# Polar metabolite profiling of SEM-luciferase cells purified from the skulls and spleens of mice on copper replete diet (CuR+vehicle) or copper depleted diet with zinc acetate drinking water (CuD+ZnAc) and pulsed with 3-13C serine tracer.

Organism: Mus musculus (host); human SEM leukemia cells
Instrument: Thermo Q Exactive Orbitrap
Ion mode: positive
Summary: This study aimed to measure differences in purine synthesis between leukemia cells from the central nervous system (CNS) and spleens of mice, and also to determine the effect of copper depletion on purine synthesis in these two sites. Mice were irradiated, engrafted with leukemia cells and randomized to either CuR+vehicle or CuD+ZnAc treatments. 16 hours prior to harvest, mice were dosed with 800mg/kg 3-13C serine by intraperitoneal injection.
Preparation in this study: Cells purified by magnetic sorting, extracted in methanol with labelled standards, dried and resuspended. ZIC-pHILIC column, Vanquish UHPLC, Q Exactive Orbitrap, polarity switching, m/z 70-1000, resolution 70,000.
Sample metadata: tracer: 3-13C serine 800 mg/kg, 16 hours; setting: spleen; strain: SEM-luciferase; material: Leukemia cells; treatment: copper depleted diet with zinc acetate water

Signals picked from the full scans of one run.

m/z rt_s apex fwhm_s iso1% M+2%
814.902 276 1.4e7 31 34 24
418.938 276 1.0e7 34 17 7
248.143 276 1.6e6 20 13 -
118.081 276 1.3e6 6 - -
434.909 278 2.2e6 32 15 13
118.080 278 1.3e6 15 - -
138.115 279 9.8e5 34 - -
139.118 280 2.2e7 36 - -
132.101 280 1.9e7 40 7 1
86.096 281 5.7e6 11 - -
245.059 283 1.8e6 22 12 -
118.086 284 3.0e8 20 0 -
119.089 284 1.8e7 20 2 -
102.127 284 4.8e6 16 - -
92.110 284 4.5e6 22 - -
74.096 284 2.7e6 31 - -
263.068 287 3.6e6 26 - -
118.081 287 2.0e6 10 - -
450.907 287 1.4e6 41 - -
176.138 287 1.3e6 17 8 -
86.096 288 3.3e6 11 - -
118.082 288 1.6e6 10 - -
88.075 296 2.0e6 16 5 -
150.058 298 1.8e7 18 6 5
188.070 298 9.5e6 21 11 -
205.095 298 7.6e6 21 12 -
138.048 298 5.8e6 21 - -
133.031 298 3.4e6 20 7 7
124.086 298 2.2e6 5 - -
199.107 298 1.6e6 21 - -
216.131 298 1.6e6 21 - -
104.052 298 8.6e5 18 - -
156.071 299 1.8e7 21 - -
158.067 299 8.5e5 21 - -
203.102 303 8.4e5 25 - -
132.101 306 2.3e6 28 - -
102.055 314 1.5e7 14 - -
120.065 318 1.9e7 45 5 -
130.158 322 2.2e7 28 9 -
102.054 322 1.8e7 13 5 -
102.054 331 1.6e7 16 - -
185.091 335 3.7e6 5 8 -
233.072 335 1.5e6 5 - -
112.086 335 1.5e6 8 - -
410.051 335 9.2e5 5 - -
178.122 347 2.1e6 60 12 -
102.127 348 9.2e6 27 - -
124.099 349 3.9e6 24 - -
72.080 349 1.9e6 25 - -
77.091 350 9.2e5 21 - -
222.094 351 2.2e6 30 10 -
102.127 355 1.9e7 13 7 -
241.150 356 8.8e5 23 12 -
836.886 357 1.9e6 22 34 23
158.153 359 8.1e6 16 9 -
88.112 361 3.9e6 51 - -
116.070 362 7.2e7 14 - -
176.139 364 8.3e5 53 - -
139.050 368 1.0e6 12 - -
202.070 368 9.2e5 12 - -
275.079 368 8.8e5 13 - -
116.070 370 9.8e7 14 5 -
122.084 370 1.8e7 24 - -
378.120 370 8.3e6 13 15 -
145.099 370 2.3e6 5 - -
70.065 370 1.8e6 27 - -
322.063 370 1.5e6 14 12 -
384.134 370 1.3e6 13 13 -
463.062 370 1.2e6 9 - -
289.046 370 8.3e5 14 12 -
117.073 371 5.6e6 21 7 -
124.086 371 3.3e6 6 - -
170.092 374 1.3e7 15 8 -
245.059 376 2.9e7 17 10 1
115.038 376 4.0e6 18 6 -
321.115 376 2.7e6 20 - -
90.091 376 1.7e6 16 - -
308.122 376 1.6e6 23 15 -
319.050 376 1.0e6 22 12 -
263.068 377 9.6e7 18 11 2
182.080 377 2.8e7 15 10 -
192.108 377 2.6e7 14 - -
285.048 377 1.5e7 18 11 2
165.054 377 7.2e6 14 9 -
136.075 377 6.9e6 15 11 -
174.084 377 5.4e6 15 - -
123.043 377 2.7e6 14 9 -
188.100 377 2.5e6 14 - -
191.104 377 1.8e6 14 - -
444.124 377 1.7e6 13 24 -
147.043 377 1.6e6 15 - -
119.049 377 1.6e6 13 - -
130.067 377 1.3e6 14 - -
197.044 377 1.3e6 17 - -
307.028 377 1.2e6 18 - -
127.075 377 1.0e6 13 - -
145.099 378 5.5e6 13 - -
124.086 379 3.9e6 6 - -
454.151 379 1.6e6 14 11 -
156.074 379 8.6e5 14 - -
721.473 380 1.8e6 128 53 14
227.052 380 1.5e6 21 11 -
261.053 380 1.2e6 23 15 18
301.020 380 1.1e6 21 16 -
444.354 381 2.3e6 85 28 -
262.084 381 1.2e6 17 28 -
410.352 381 8.2e5 89 - -
88.112 385 1.3e7 20 - -
162.112 389 7.2e7 21 8 1
307.054 389 1.2e6 21 - -
412.367 389 9.5e5 81 27 -
440.917 389 8.3e5 42 - -
146.117 391 8.7e6 21 8 -
457.278 391 1.4e6 119 24 -
88.112 393 1.6e7 12 6 -
385.109 398 1.5e6 18 18 -
124.086 400 4.1e6 5 - -
236.009 400 1.3e6 46 - -
175.107 401 1.1e6 17 - -
166.052 406 1.9e6 17 - -
124.086 409 3.9e6 8 - -
313.980 409 1.9e6 29 8 -
292.000 410 1.1e7 29 8 1
333.022 410 3.3e6 30 9 -
104.070 410 2.3e6 20 - -
483.023 410 8.5e5 24 - -
318.991 414 5.8e6 17 12 8
269.032 414 2.5e6 25 7 -
209.001 414 1.2e6 21 - -
332.024 414 1.2e6 28 - -
192.049 415 3.5e7 28 7 1
247.052 415 8.4e6 25 7 -
322.998 415 5.0e6 18 8 9
122.081 418 3.9e6 20 5 -
112.086 421 2.1e6 5 - -
124.086 424 3.6e6 9 - -
98.071 424 1.0e6 9 - -
235.088 432 5.6e7 33 9 1
130.158 432 6.9e6 67 8 -
171.112 438 1.1e6 92 - -
252.138 439 1.5e6 17 - -
214.030 440 1.7e6 10 - -
293.088 440 1.5e6 12 - -
205.066 440 1.3e6 10 - -
250.086 440 1.1e6 22 - -
230.022 440 8.6e5 12 - -
232.038 441 3.0e6 15 7 -
291.059 441 1.9e6 14 - -
244.185 441 1.1e6 94 - -
209.075 441 8.8e5 15 - -
347.042 441 8.3e5 25 - -
219.094 443 1.0e6 17 - -
246.085 444 1.8e6 28 - -
210.059 444 1.1e6 21 - -
338.327 448 9.9e6 22 23 3
174.039 448 5.0e6 22 8 -
307.054 448 1.1e6 23 12 -
203.054 448 1.1e6 16 - -
212.093 449 1.6e7 25 8 5
177.043 449 2.8e6 23 - -
177.039 449 1.2e6 16 - -
147.028 449 9.8e5 11 - -
146.044 449 9.0e5 18 - -
181.037 449 9.0e5 22 - -
336.039 451 3.9e6 23 - -
283.040 451 1.5e6 22 - -
287.034 452 1.8e6 19 - -
122.096 452 1.0e6 89 - -
132.065 453 9.5e6 8 - -
412.095 453 4.0e6 11 13 6
411.098 453 1.0e6 9 - -
389.037 453 9.5e5 22 - -
442.033 454 1.5e6 22 - -
721.021 454 1.4e6 21 - -
395.025 454 1.1e6 21 - -
553.024 454 9.8e5 16 - -
120.065 455 3.0e7 9 - -
338.036 455 8.0e6 22 - -
340.031 455 6.4e6 22 - -
90.055 455 4.2e6 7 - -
444.030 455 4.1e6 22 - -
179.040 455 2.9e6 22 - -
342.028 455 2.7e6 23 - -
285.037 455 2.7e6 21 - -
391.034 455 2.2e6 19 - -
393.030 455 1.8e6 24 - -
711.036 456 1.8e7 19 12 -
717.027 456 1.1e7 19 7 41
499.026 456 4.3e6 17 - -
448.024 456 3.4e6 19 - -
497.029 456 3.1e6 17 - -
501.023 456 2.8e6 19 - -
707.042 456 2.4e6 19 - -
450.021 456 1.4e6 21 - -
552.025 456 1.3e6 15 - -
554.023 456 1.2e6 15 - -
605.027 456 9.7e5 16 44 100
713.033 457 2.3e7 19 10 81
709.039 457 9.5e6 19 12 -
104.106 457 6.5e6 8 - -
446.027 457 5.3e6 17 - -
124.999 457 3.4e6 8 - -
503.020 457 1.6e6 16 - -
296.120 457 1.2e6 124 - -
495.032 457 1.2e6 17 - -
344.025 457 8.3e5 21 - -
120.065 459 4.1e7 8 4 1
132.065 459 1.1e7 7 6 -
258.091 459 5.9e6 13 - -
125.075 459 4.6e6 14 - -
442.102 459 2.2e6 18 - -
257.991 459 2.0e6 9 - -
371.023 459 1.1e6 11 - -
258.129 459 1.0e6 15 - -
156.076 460 1.1e7 38 7 -
165.087 460 8.8e6 13 - -
133.079 460 7.6e6 16 14 -
362.067 460 4.6e6 23 12 -
74.060 460 3.3e6 15 - -
114.066 460 1.4e6 22 - -
233.072 460 9.6e5 15 - -
258.102 461 1.4e9 15 10 1
132.076 461 1.6e8 16 0 1
441.137 461 1.6e7 15 23 3
118.086 461 1.3e7 11 - -
104.106 461 9.1e6 9 - -
184.072 461 7.1e6 16 8 -
262.095 461 1.9e6 15 24 -
133.073 461 1.7e6 17 - -
361.070 461 1.3e6 22 - -
110.071 461 1.2e6 13 - -
98.984 461 1.1e6 11 - -
499.186 461 9.4e5 11 - -
337.079 461 9.4e5 58 - -
102.127 462 7.0e6 13 7 -
124.999 462 4.8e6 8 - -
316.149 462 2.5e6 10 - -
389.160 462 1.9e6 8 - -
270.140 462 1.3e6 15 - -
88.075 462 8.9e5 55 - -
90.055 463 2.2e7 7 - -
515.179 463 2.9e6 11 30 -
257.994 463 2.1e6 16 - -
83.060 463 2.0e6 340 - -
158.153 463 1.7e6 37 - -
258.080 463 1.4e6 14 - -
432.118 463 1.3e6 9 - -
284.097 464 2.7e6 15 - -
258.216 464 1.4e6 18 - -
258.132 464 1.2e6 13 - -
280.082 465 1.3e7 16 10 -
296.054 465 1.3e6 15 - -
118.086 467 1.5e7 9 - -
130.158 467 3.9e6 5 12 -
444.353 467 2.4e6 23 27 -
612.137 467 9.0e5 13 - -
666.097 468 1.9e6 15 25 -
74.096 469 9.2e6 16 6 -
188.175 469 1.3e6 29 - -
457.277 469 1.3e6 26 - -
90.055 470 4.2e7 10 4 -
113.107 470 1.4e6 123 - -
143.154 472 1.7e6 125 - -
118.086 473 1.6e7 9 - -
230.091 473 8.4e6 34 11 -
355.051 473 6.0e6 28 14 6
130.158 473 4.2e6 18 - -
130.049 473 2.8e6 7 - -
94.062 473 1.9e6 17 - -
186.105 473 9.9e5 29 - -
410.351 473 8.5e5 19 - -
104.106 476 2.6e7 7 - -
90.055 477 3.4e7 13 - -
165.087 477 6.8e6 47 - -
370.033 480 2.8e6 9 10 -
221.000 483 1.2e6 11 - -
169.985 483 9.9e5 7 - -
348.054 484 5.1e7 16 13 2
136.061 484 3.4e6 24 - -
170.057 484 8.3e5 16 - -
335.077 485 1.2e6 50 - -
120.065 486 7.4e6 25 - -
148.003 486 6.5e6 21 - -
126.016 486 1.4e6 8 - -
147.081 486 1.1e6 21 - -
167.048 487 5.1e6 16 - -
147.069 487 1.5e6 11 - -
273.010 487 1.1e6 14 - -
130.044 487 9.3e5 9 - -
104.106 488 8.8e7 9 - -
664.081 488 1.5e7 14 32 7
501.035 488 3.8e6 10 18 17
398.011 488 2.8e6 13 - -
523.014 488 2.2e6 11 13 16
108.011 488 2.0e6 15 - -
626.046 488 1.5e6 8 18 29
789.098 488 1.2e6 11 30 -
351.039 488 8.3e5 27 - -
147.076 490 2.3e8 23 6 1
126.021 490 2.1e8 16 0 4
130.049 490 1.3e8 24 0 1
251.030 490 2.0e7 13 5 9
84.044 490 8.9e6 14 5 -
131.053 490 7.4e6 23 12 9
127.025 490 5.2e6 16 - -
332.547 490 1.1e6 8 62 -
449.024 490 1.1e6 16 - -
552.048 490 1.0e6 9 - -
333.072 491 6.9e7 56 - -
336.075 491 7.8e6 60 - -
144.981 491 4.0e6 29 - -
123.055 491 3.4e6 18 - -
335.068 491 3.1e6 55 - -
376.032 491 3.0e6 11 - -
148.073 491 1.8e6 22 - -
143.048 491 1.8e6 18 - -
127.021 491 1.5e6 16 - -
773.045 491 1.4e6 15 26 32
204.042 491 1.1e6 79 - -
101.070 494 2.9e6 24 - -
368.063 495 4.8e6 25 - -
130.158 495 3.5e6 9 - -
177.038 498 1.4e7 26 7 2
194.065 498 3.0e6 26 - -
141.018 498 2.6e6 15 - -
129.018 498 1.4e6 24 - -
147.083 498 1.4e6 6 - -
95.012 498 1.0e6 22 - -
104.106 499 1.3e8 10 - -
130.158 499 3.7e6 6 - -
233.072 499 1.1e6 27 - -
90.055 500 5.4e6 14 - -
473.090 502 3.0e6 13 18 -
334.076 503 9.0e6 57 - -
361.040 503 6.1e6 25 14 3
378.064 503 2.4e6 26 19 -
360.044 503 1.6e6 24 - -
373.018 503 1.4e6 22 14 -
365.086 503 1.1e6 16 14 -
143.154 503 9.3e5 10 - -
104.110 503 9.3e5 18 - -
217.079 504 2.2e6 10 9 -
382.023 504 1.8e6 17 - -
384.023 504 1.0e6 17 - -
199.020 506 2.1e6 21 - -
263.079 507 1.1e6 10 - -
133.060 509 2.4e7 9 4 1
383.019 509 7.0e6 16 - -
134.044 509 3.4e6 8 - -
88.039 509 1.9e6 7 - -
87.055 509 1.9e6 9 - -
116.034 509 1.7e6 10 - -
191.065 509 1.2e6 17 - -
347.055 509 1.0e6 14 - -
104.106 510 1.4e8 15 0 -
102.127 510 7.1e6 13 8 5
102.054 510 6.7e6 6 - -
90.055 510 3.5e6 11 - -
393.083 510 1.3e6 17 - -
105.110 511 8.6e6 22 3 -
567.016 511 1.4e6 7 - -
372.026 511 9.1e5 8 31 -
250.086 511 8.2e5 18 - -
293.088 512 2.5e8 8 11 2
84.044 512 1.6e7 6 - -
160.060 512 6.5e6 8 5 -
346.004 512 5.2e6 14 6 -
284.019 512 2.9e6 6 26 -
132.065 512 1.6e6 9 - -
390.999 512 1.3e6 7 - -
247.086 512 9.3e5 7 - -
522.019 514 9.0e5 9 - -
507.043 516 3.7e7 11 16 4
491.069 516 4.9e6 16 25 16
456.033 516 2.3e6 10 16 -
529.025 516 1.9e6 13 - -
131.033 516 1.3e6 13 - -
508.075 516 8.4e5 9 32 -
148.060 517 6.4e8 13 6 1
84.044 517 2.5e7 10 4 -
102.054 517 2.0e7 13 5 -
154.073 517 8.8e6 13 - -
171.076 517 5.9e6 14 10 -
372.052 517 2.4e6 17 - -
661.047 517 1.7e6 10 24 -
130.054 517 9.5e5 15 - -
104.110 517 8.9e5 13 - -
315.055 518 2.8e7 15 - -
331.030 518 1.6e7 15 10 3
478.068 518 1.5e7 9 17 4
131.053 518 7.2e6 5 12 -
149.057 518 2.5e6 14 - -
136.063 518 1.8e6 13 - -
500.050 518 1.5e6 8 - -
645.070 518 1.4e6 11 45 25
353.010 518 1.3e6 13 - -
493.044 518 9.7e5 8 - -
440.056 518 9.3e5 11 35 -
130.044 518 9.0e5 10 - -
118.086 519 6.9e6 13 - -
